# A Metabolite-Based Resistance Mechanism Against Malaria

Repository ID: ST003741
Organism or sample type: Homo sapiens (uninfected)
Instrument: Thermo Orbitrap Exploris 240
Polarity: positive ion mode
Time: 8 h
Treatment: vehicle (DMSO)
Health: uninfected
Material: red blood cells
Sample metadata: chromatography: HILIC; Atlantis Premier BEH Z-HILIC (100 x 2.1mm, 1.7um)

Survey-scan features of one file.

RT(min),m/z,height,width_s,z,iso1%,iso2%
6.39,146.1101,6.7e4,8,-,-,-
6.39,146.1251,6.1e4,10,-,-,-
6.40,114.0660,1.9e5,10,-,-,-
6.42,113.1071,2.6e5,42,-,-,-
6.42,87.0439,1.1e5,8,-,-,-
6.45,132.1017,5.6e5,7,-,-,-
6.45,146.1234,7.8e4,9,-,-,-
6.46,251.0693,2.5e5,14,1,10,-
6.49,79.0211,2.3e5,16,-,-,-
6.49,214.1435,1.7e5,19,1,13,-
6.49,188.1234,7.5e4,7,-,-,-
6.51,132.1017,5.2e5,31,-,-,-
6.52,194.1172,5.0e5,20,-,-,-
6.60,194.1173,5.1e5,15,-,-,-
6.60,393.3386,5.5e4,13,-,-,-
6.62,88.0755,2.4e5,15,-,-,-
6.62,241.1479,9.3e4,7,-,-,-
6.63,113.1071,2.8e5,16,-,-,-
6.63,115.0864,6.7e4,33,-,-,-
6.65,130.1588,4.0e5,19,-,-,-
6.65,232.1096,3.8e5,9,1,12,30
6.65,200.1279,1.6e5,12,1,13,-
6.68,241.1463,9.4e4,25,-,-,-
6.69,158.1174,1.2e5,11,-,-,-
6.71,160.0965,1.6e5,3,-,-,-
6.73,242.1515,1.2e5,85,-,-,-
6.73,212.1061,8.7e4,16,-,-,-
6.74,100.1119,1.5e5,62,-,-,-
6.74,189.9874,7.8e4,6,-,-,-
6.76,278.1165,4.4e5,9,1,11,5
6.76,88.0755,2.8e5,5,-,-,-
6.76,168.0686,1.5e5,21,-,-,-
6.76,176.1238,9.3e4,6,-,-,-
6.76,168.1129,9.1e4,10,-,-,-
6.76,174.0135,7.5e4,6,-,-,-
6.76,230.1383,5.7e4,12,-,-,-
6.76,316.0724,5.6e4,6,-,-,-
6.76,341.0117,5.5e4,6,-,-,-
6.77,241.1481,1.1e5,6,-,-,-
6.79,130.1588,3.4e5,11,-,-,-
